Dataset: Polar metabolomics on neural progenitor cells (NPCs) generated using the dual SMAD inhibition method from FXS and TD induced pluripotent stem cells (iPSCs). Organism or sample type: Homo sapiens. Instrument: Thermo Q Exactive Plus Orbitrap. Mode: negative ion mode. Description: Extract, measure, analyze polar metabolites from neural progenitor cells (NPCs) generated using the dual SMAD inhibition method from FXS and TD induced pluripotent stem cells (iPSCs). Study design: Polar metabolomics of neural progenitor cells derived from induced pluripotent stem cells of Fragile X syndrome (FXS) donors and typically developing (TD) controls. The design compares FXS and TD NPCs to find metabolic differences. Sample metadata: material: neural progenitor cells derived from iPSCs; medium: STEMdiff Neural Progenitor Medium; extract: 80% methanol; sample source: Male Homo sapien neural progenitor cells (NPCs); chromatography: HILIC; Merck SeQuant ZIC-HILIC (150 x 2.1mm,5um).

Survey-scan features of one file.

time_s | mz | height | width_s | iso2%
9 | 83.024 | 8.7e6 | 6 | -
17 | 106.040 | 3.4e7 | 6 | -
17 | 132.055 | 7.0e6 | 14 | -
22 | 106.040 | 2.4e7 | 7 | -
22 | 83.024 | 9.1e6 | 9 | -
22 | 81.044 | 1.7e6 | 19 | -
27 | 123.044 | 1.9e6 | 20 | -
34 | 106.040 | 3.6e7 | 13 | -
34 | 109.039 | 8.2e6 | 14 | -
34 | 132.055 | 7.4e6 | 14 | -
34 | 91.029 | 5.4e6 | 29 | -
35 | 86.023 | 1.4e6 | 25 | -
45 | 109.039 | 9.7e6 | 16 | -
45 | 132.055 | 8.9e6 | 16 | -
45 | 91.029 | 6.5e6 | 14 | -
45 | 136.050 | 3.2e6 | 35 | -
45 | 121.051 | 3.1e6 | 27 | -
45 | 130.040 | 3.0e6 | 17 | -
45 | 81.044 | 2.4e6 | 19 | -
45 | 82.040 | 2.2e6 | 22 | -
45 | 110.035 | 1.9e6 | 30 | -
45 | 90.008 | 1.3e6 | 26 | -
47 | 86.023 | 1.5e6 | 26 | -
50 | 89.023 | 1.6e6 | 12 | -
50 | 100.998 | 1.4e6 | 6 | -
53 | 83.024 | 8.1e6 | 6 | -
57 | 94.979 | 3.5e6 | 24 | -
57 | 89.023 | 1.7e6 | 10 | -
60 | 106.040 | 2.3e7 | 4 | -
64 | 106.040 | 2.5e7 | 4 | -
66 | 83.024 | 9.1e6 | 12 | -
67 | 107.035 | 1.7e7 | 36 | -
67 | 109.039 | 8.5e6 | 46 | -
67 | 132.055 | 7.3e6 | 7 | -
67 | 91.029 | 5.1e6 | 26 | -
67 | 131.035 | 2.8e6 | 22 | -
67 | 130.040 | 2.3e6 | 7 | -
67 | 121.051 | 2.2e6 | 9 | -
67 | 123.055 | 2.2e6 | 23 | -
67 | 133.051 | 2.1e6 | 6 | -
67 | 123.044 | 2.0e6 | 30 | -
67 | 81.044 | 1.8e6 | 12 | -
67 | 82.040 | 1.5e6 | 6 | -
68 | 106.040 | 3.3e7 | 16 | -
68 | 138.066 | 1.1e6 | 10 | -
71 | 133.051 | 2.1e6 | 4 | -
74 | 123.044 | 2.0e6 | 46 | -
87 | 94.979 | 3.6e6 | 33 | -
90 | 132.056 | 7.7e6 | 30 | -
90 | 121.051 | 2.8e6 | 23 | -
90 | 136.050 | 2.7e6 | 20 | -
90 | 133.051 | 2.5e6 | 22 | -
90 | 123.055 | 2.4e6 | 9 | -
90 | 86.023 | 1.4e6 | 20 | -
90 | 138.066 | 1.4e6 | 25 | -
97 | 89.023 | 1.9e6 | 62 | -
99 | 94.979 | 3.5e6 | 41 | -
103 | 136.050 | 1.4e6 | 10 | -
109 | 106.040 | 3.2e7 | 16 | -
109 | 132.055 | 7.0e6 | 12 | -
109 | 773.535 | 1.4e6 | 9 | 15
115 | 283.264 | 3.0e6 | 12 | 2
118 | 311.186 | 2.0e6 | 7 | 2
119 | 374.245 | 2.2e6 | 9 | 3
119 | 742.540 | 1.8e6 | 30 | -
119 | 818.556 | 1.5e6 | 18 | -
119 | 227.201 | 1.2e6 | 10 | -
119 | 293.176 | 2.3e6 | 10 | 2
120 | 309.171 | 2.0e6 | 10 | -
120 | 846.587 | 1.6e6 | 27 | -
120 | 792.540 | 1.3e6 | 20 | -
122 | 106.040 | 2.9e7 | 4 | -
122 | 132.055 | 6.4e6 | 16 | -
122 | 123.044 | 2.0e6 | 18 | -
125 | 820.572 | 2.7e6 | 31 | -
127 | 106.040 | 2.8e7 | 6 | -
127 | 109.039 | 7.4e6 | 27 | -
127 | 130.040 | 2.4e6 | 39 | -
127 | 157.122 | 2.3e6 | 11 | -
127 | 136.050 | 2.1e6 | 20 | -
129 | 82.040 | 1.9e6 | 24 | -
130 | 143.107 | 2.0e6 | 4 | -
140 | 109.039 | 7.8e6 | 14 | -
140 | 136.050 | 2.5e6 | 7 | -
140 | 123.055 | 2.3e6 | 44 | -
140 | 81.044 | 2.2e6 | 26 | -
140 | 121.051 | 2.2e6 | 36 | -
140 | 121.039 | 1.2e6 | 41 | -
142 | 83.024 | 1.0e7 | 27 | -
146 | 129.054 | 6.6e6 | 7 | -
146 | 86.023 | 1.8e6 | 64 | -
146 | 115.075 | 1.1e6 | 7 | -
146 | 297.134 | 1.3e7 | 5 | 2
147 | 106.040 | 3.5e7 | 13 | -
147 | 83.024 | 1.1e7 | 23 | -
149 | 107.035 | 1.5e7 | 31 | -
149 | 132.055 | 8.3e6 | 16 | -
149 | 130.040 | 2.8e6 | 46 | -
151 | 136.050 | 2.7e6 | 17 | -
153 | 135.044 | 1.2e6 | 29 | -
163 | 136.050 | 2.3e6 | 4 | -
163 | 91.021 | 1.2e6 | 14 | -
164 | 107.035 | 1.4e7 | 11 | -
173 | 106.040 | 3.9e7 | 13 | -
173 | 454.318 | 1.3e6 | 26 | -
174 | 83.024 | 1.1e7 | 11 | -
174 | 91.029 | 5.7e6 | 61 | -
174 | 122.035 | 2.9e6 | 51 | 4
174 | 121.051 | 2.7e6 | 43 | -
174 | 81.044 | 2.4e6 | 50 | -
177 | 123.044 | 2.0e6 | 71 | -
179 | 190.053 | 2.3e6 | 27 | -
187 | 107.035 | 1.8e7 | 26 | -
187 | 132.055 | 9.2e6 | 66 | -
187 | 92.024 | 3.7e6 | 83 | -
187 | 82.028 | 3.5e6 | 83 | -
187 | 130.040 | 3.3e6 | 21 | -
187 | 136.050 | 3.2e6 | 34 | -
187 | 124.050 | 2.8e6 | 124 | -
187 | 107.043 | 2.4e6 | 119 | -
187 | 147.066 | 2.3e6 | 39 | -
187 | 82.040 | 2.2e6 | 64 | -
187 | 125.034 | 1.9e6 | 29 | -
187 | 138.066 | 1.6e6 | 68 | -
187 | 121.039 | 1.6e6 | 109 | -
187 | 353.049 | 1.8e6 | 14 | 5
189 | 94.979 | 3.5e6 | 56 | -
196 | 106.040 | 3.1e7 | 7 | -
196 | 122.035 | 2.6e6 | 42 | -
196 | 86.023 | 1.5e6 | 30 | -
196 | 138.066 | 1.3e6 | 14 | -
199 | 89.023 | 1.7e6 | 76 | -
204 | 81.044 | 2.4e6 | 16 | -
212 | 81.044 | 2.2e6 | 9 | -
214 | 89.023 | 1.6e6 | 10 | -
214 | 138.066 | 1.2e6 | 10 | -
222 | 106.040 | 3.1e7 | 6 | -
223 | 168.066 | 1.1e6 | 13 | -
227 | 83.024 | 1.2e7 | 7 | -
229 | 81.044 | 2.5e6 | 26 | -
230 | 86.023 | 1.8e6 | 14 | -
235 | 107.035 | 1.8e7 | 44 | -
235 | 121.051 | 2.9e6 | 37 | -
235 | 130.040 | 2.9e6 | 21 | -
236 | 83.024 | 1.2e7 | 9 | -
245 | 106.040 | 4.1e7 | 16 | -
245 | 83.024 | 1.3e7 | 13 | -
245 | 136.050 | 3.2e6 | 44 | -
245 | 114.018 | 1.6e6 | 47 | -
250 | 130.040 | 3.2e6 | 13 | -
250 | 89.023 | 1.7e6 | 34 | -
252 | 441.210 | 1.9e6 | 14 | -
253 | 220.101 | 2.7e7 | 20 | 5
255 | 121.051 | 3.2e6 | 13 | -
255 | 136.050 | 3.1e6 | 6 | -
256 | 87.007 | 1.9e6 | 17 | -
259 | 122.035 | 3.9e6 | 26 | -
260 | 106.040 | 5.0e7 | 13 | -
260 | 107.035 | 2.2e7 | 21 | -
260 | 132.055 | 1.2e7 | 96 | -
260 | 130.040 | 3.9e6 | 9 | -
260 | 121.051 | 3.8e6 | 13 | -
260 | 123.055 | 3.5e6 | 60 | -
260 | 86.023 | 2.1e6 | 95 | -
260 | 114.018 | 1.7e6 | 27 | -
260 | 108.055 | 1.3e6 | 118 | -
260 | 225.089 | 1.2e6 | 31 | -
264 | 83.024 | 1.1e7 | 6 | -
264 | 219.106 | 2.9e6 | 20 | -
266 | 437.214 | 1.6e6 | 14 | -
267 | 218.103 | 3.0e7 | 20 | -
267 | 130.040 | 3.8e6 | 31 | -
274 | 106.040 | 5.1e7 | 9 | -
276 | 121.051 | 4.2e6 | 13 | -
277 | 83.024 | 1.3e7 | 7 | -
277 | 91.029 | 7.7e6 | 88 | -
277 | 81.044 | 3.4e6 | 68 | -
277 | 123.055 | 3.2e6 | 24 | -
277 | 82.040 | 2.7e6 | 76 | -
277 | 111.055 | 2.1e6 | 63 | -
277 | 130.050 | 1.7e6 | 19 | -
277 | 97.039 | 1.5e6 | 105 | -
277 | 94.003 | 1.4e6 | 9 | -
277 | 134.071 | 1.3e6 | 107 | -
286 | 190.072 | 1.6e6 | 24 | -
289 | 164.071 | 7.1e6 | 14 | -
293 | 107.035 | 2.0e7 | 19 | -
297 | 89.023 | 8.3e6 | 6 | -
299 | 106.040 | 3.9e7 | 7 | -
301 | 160.060 | 1.9e6 | 19 | -
303 | 109.039 | 1.4e7 | 91 | -
303 | 148.050 | 5.4e6 | 43 | -
303 | 82.028 | 5.2e6 | 46 | -
303 | 134.035 | 5.0e6 | 44 | -
303 | 92.024 | 5.0e6 | 41 | 13
303 | 122.035 | 4.4e6 | 30 | -
303 | 163.061 | 4.2e6 | 43 | -
303 | 121.051 | 4.2e6 | 29 | -
303 | 133.051 | 3.6e6 | 43 | 29
303 | 150.066 | 3.5e6 | 131 | -
303 | 123.055 | 3.3e6 | 17 | -
303 | 82.040 | 2.8e6 | 34 | -
303 | 110.035 | 2.7e6 | 21 | -
303 | 108.019 | 2.5e6 | 30 | -
303 | 162.066 | 2.4e6 | 105 | -
303 | 93.008 | 2.4e6 | 16 | -
303 | 99.019 | 2.4e6 | 33 | -
303 | 138.066 | 2.2e6 | 107 | -
303 | 95.024 | 2.2e6 | 31 | -
303 | 172.062 | 2.0e6 | 30 | -
303 | 94.003 | 1.9e6 | 9 | -
303 | 173.046 | 1.8e6 | 43 | -
303 | 202.073 | 1.8e6 | 16 | -
303 | 111.019 | 1.8e6 | 63 | -
303 | 173.082 | 1.7e6 | 27 | -
303 | 98.023 | 1.6e6 | 101 | -
303 | 137.034 | 1.5e6 | 113 | -
303 | 150.030 | 1.4e6 | 30 | -
303 | 164.045 | 1.3e6 | 43 | -
303 | 152.045 | 1.3e6 | 31 | -
303 | 117.019 | 1.3e6 | 14 | -
303 | 138.030 | 1.2e6 | 43 | -
303 | 123.019 | 1.2e6 | 105 | -
303 | 135.030 | 1.1e6 | 30 | -
304 | 107.035 | 2.4e7 | 27 | -
304 | 145.051 | 1.1e7 | 33 | 4
304 | 91.029 | 8.7e6 | 31 | 3
304 | 131.035 | 7.1e6 | 10 | 20
304 | 120.055 | 5.1e6 | 26 | -
304 | 157.051 | 4.7e6 | 88 | -
304 | 130.040 | 4.6e6 | 16 | -
304 | 118.040 | 4.5e6 | 105 | -
304 | 105.044 | 4.5e6 | 90 | -
304 | 136.050 | 4.4e6 | 43 | -
304 | 171.067 | 4.2e6 | 105 | -
304 | 159.067 | 3.8e6 | 88 | -
304 | 107.024 | 3.5e6 | 41 | -
304 | 186.078 | 3.4e6 | 88 | -
304 | 107.043 | 3.4e6 | 23 | 4
304 | 124.050 | 3.2e6 | 44 | -
304 | 175.062 | 3.0e6 | 27 | -
304 | 147.066 | 2.9e6 | 43 | -
304 | 189.077 | 2.2e6 | 43 | -
304 | 90.008 | 2.2e6 | 14 | -
304 | 198.078 | 2.2e6 | 43 | -
304 | 149.046 | 2.0e6 | 43 | -
304 | 187.062 | 2.0e6 | 14 | -
304 | 144.056 | 1.9e6 | 105 | -
304 | 177.077 | 1.9e6 | 118 | -
304 | 146.071 | 1.8e6 | 107 | -
304 | 146.035 | 1.8e6 | 31 | -
304 | 161.046 | 1.7e6 | 27 | -
304 | 213.089 | 1.6e6 | 14 | -
304 | 119.024 | 1.6e6 | 27 | -
304 | 216.088 | 1.5e6 | 16 | -
304 | 116.024 | 1.5e6 | 13 | -
304 | 96.055 | 1.4e6 | 120 | -
304 | 210.078 | 1.4e6 | 29 | -
304 | 158.046 | 1.4e6 | 14 | -
304 | 184.062 | 1.3e6 | 27 | -
304 | 120.019 | 1.3e6 | 14 | -
304 | 214.073 | 1.2e6 | 26 | -
304 | 188.057 | 1.2e6 | 13 | -
304 | 185.082 | 1.1e6 | 27 | -
304 | 191.057 | 1.1e6 | 43 | -
309 | 89.023 | 2.4e8 | 14 | 1
309 | 94.979 | 6.1e6 | 119 | -
309 | 110.035 | 2.6e6 | 23 | -
310 | 187.041 | 2.2e7 | 11 | -
310 | 186.045 | 5.3e6 | 11 | 28
310 | 288.986 | 1.4e6 | 14 | -
310 | 270.976 | 1.3e6 | 13 | -
311 | 146.045 | 2.0e6 | 13 | -
311 | 172.957 | 1.2e6 | 40 | -
313 | 109.039 | 9.6e6 | 7 | -
313 | 123.055 | 2.5e6 | 7 | -
317 | 130.086 | 7.5e6 | 14 | -
321 | 89.023 | 6.9e7 | 7 | -
321 | 123.044 | 2.2e6 | 108 | -
323 | 106.040 | 4.6e7 | 28 | -
323 | 132.055 | 1.1e7 | 7 | -
323 | 131.035 | 5.0e6 | 17 | -
323 | 120.055 | 4.2e6 | 17 | -
323 | 121.051 | 3.8e6 | 14 | -
323 | 105.044 | 3.6e6 | 18 | -
323 | 123.055 | 3.0e6 | 10 | -
323 | 411.057 | 1.2e6 | 7 | 12
324 | 81.044 | 3.4e6 | 23 | -
324 | 128.034 | 2.6e6 | 4 | -
324 | 160.051 | 1.4e6 | 43 | -
326 | 217.082 | 3.3e6 | 13 | 11
328 | 455.182 | 5.9e6 | 13 | -
330 | 118.040 | 2.7e6 | 6 | -
330 | 79.954 | 1.4e6 | 7 | -
331 | 132.055 | 6.5e6 | 8 | -
331 | 92.024 | 3.0e6 | 11 | -
331 | 123.055 | 2.0e6 | 8 | -
331 | 237.053 | 1.1e6 | 8 | -
333 | 89.023 | 2.7e7 | 14 | -
333 | 79.955 | 2.6e6 | 6 | -
333 | 122.974 | 1.9e6 | 8 | -
333 | 237.101 | 2.9e6 | 15 | -
333 | 237.075 | 1.7e6 | 13 | -
334 | 238.089 | 2.9e6 | 13 | -
336 | 237.091 | 6.0e8 | 14 | 4
336 | 475.190 | 5.7e7 | 14 | 8
336 | 128.034 | 2.7e7 | 15 | -
336 | 130.086 | 6.3e6 | 17 | -
336 | 259.073 | 1.6e6 | 51 | -
337 | 91.029 | 6.1e6 | 6 | -
337 | 121.051 | 3.2e6 | 17 | -
337 | 122.974 | 3.2e6 | 6 | -
337 | 235.076 | 3.0e6 | 7 | -
343 | 89.023 | 1.9e7 | 6 | -
343 | 109.039 | 1.0e7 | 20 | -
343 | 132.055 | 9.0e6 | 10 | -
343 | 91.029 | 5.7e6 | 13 | -
343 | 122.035 | 3.1e6 | 18 | -
343 | 81.044 | 2.2e6 | 4 | -
344 | 79.955 | 1.3e6 | 7 | -
347 | 497.172 | 4.9e6 | 21 | -
350 | 109.039 | 9.3e6 | 10 | -
350 | 132.055 | 8.5e6 | 10 | -
350 | 105.044 | 2.8e6 | 7 | -
350 | 123.055 | 2.3e6 | 10 | -
350 | 81.044 | 2.3e6 | 7 | -
350 | 98.023 | 1.7e6 | 42 | -
352 | 411.057 | 2.5e6 | 24 | 11
355 | 146.045 | 1.6e7 | 10 | -
355 | 116.034 | 1.7e6 | 14 | -
360 | 106.040 | 2.6e7 | 9 | -
364 | 91.029 | 6.2e6 | 14 | -
365 | 106.040 | 3.7e7 | 7 | -
365 | 89.023 | 1.3e7 | 20 | -
365 | 109.039 | 9.8e6 | 13 | -
365 | 132.055 | 9.2e6 | 21 | -
365 | 123.055 | 2.9e6 | 24 | -
375 | 91.029 | 7.3e6 | 9 | -
375 | 121.051 | 3.7e6 | 24 | -
375 | 81.044 | 3.5e6 | 26 | -
377 | 109.039 | 1.2e7 | 10 | -
377 | 82.028 | 4.9e6 | 39 | 9
377 | 107.024 | 2.9e6 | 39 | -
377 | 82.040 | 2.6e6 | 39 | -
377 | 110.035 | 2.6e6 | 40 | -
377 | 108.019 | 2.6e6 | 23 | -
377 | 95.024 | 2.2e6 | 39 | -
377 | 93.008 | 2.1e6 | 48 | -
377 | 125.034 | 2.0e6 | 23 | -
377 | 94.003 | 1.7e6 | 17 | -
377 | 137.034 | 1.7e6 | 36 | -
377 | 111.019 | 1.5e6 | 23 | -
377 | 152.045 | 1.3e6 | 23 | -
377 | 138.030 | 1.2e6 | 37 | -
377 | 166.053 | 1.1e6 | 98 | -
381 | 191.019 | 1.3e6 | 14 | -
381 | 129.018 | 1.2e6 | 19 | -
384 | 109.039 | 1.3e7 | 37 | -
384 | 145.051 | 1.1e7 | 39 | -
384 | 132.055 | 1.0e7 | 30 | -
384 | 91.029 | 7.4e6 | 10 | -
384 | 131.035 | 5.6e6 | 46 | -
384 | 134.035 | 4.8e6 | 50 | -
384 | 122.035 | 4.7e6 | 23 | -
384 | 92.024 | 4.7e6 | 40 | -
384 | 120.055 | 3.9e6 | 63 | -
384 | 118.040 | 3.8e6 | 50 | -
384 | 121.051 | 3.7e6 | 26 | -
384 | 105.044 | 3.7e6 | 63 | -
384 | 130.040 | 3.6e6 | 50 | -
384 | 81.044 | 3.3e6 | 14 | -
384 | 123.055 | 3.2e6 | 17 | -
384 | 124.050 | 3.0e6 | 63 | -
384 | 175.062 | 2.6e6 | 48 | -
384 | 107.043 | 2.6e6 | 51 | -
384 | 90.008 | 2.0e6 | 44 | -
384 | 138.066 | 1.9e6 | 40 | -
384 | 172.062 | 1.7e6 | 48 | -
384 | 202.073 | 1.5e6 | 39 | -
384 | 150.030 | 1.3e6 | 39 | -
384 | 214.073 | 1.1e6 | 39 | -
387 | 116.070 | 4.9e6 | 14 | -
390 | 106.040 | 4.5e7 | 7 | -
390 | 122.035 | 4.6e6 | 14 | -
390 | 117.020 | 1.2e6 | 6 | -
391 | 158.045 | 1.2e6 | 34 | -
400 | 114.055 | 1.5e7 | 13 | -
400 | 123.055 | 2.3e6 | 26 | -
400 | 76.969 | 1.2e6 | 60 | -
402 | 91.029 | 5.8e6 | 6 | -
402 | 122.035 | 3.7e6 | 17 | -
402 | 81.044 | 2.5e6 | 26 | -
405 | 180.066 | 7.8e6 | 13 | -
405 | 202.048 | 1.3e6 | 16 | -
409 | 121.051 | 2.2e6 | 9 | -
411 | 106.040 | 2.9e7 | 4 | -
411 | 89.023 | 8.4e6 | 10 | -
411 | 91.029 | 4.8e6 | 6 | -
414 | 132.055 | 6.7e6 | 16 | -
414 | 172.957 | 2.8e6 | 68 | -
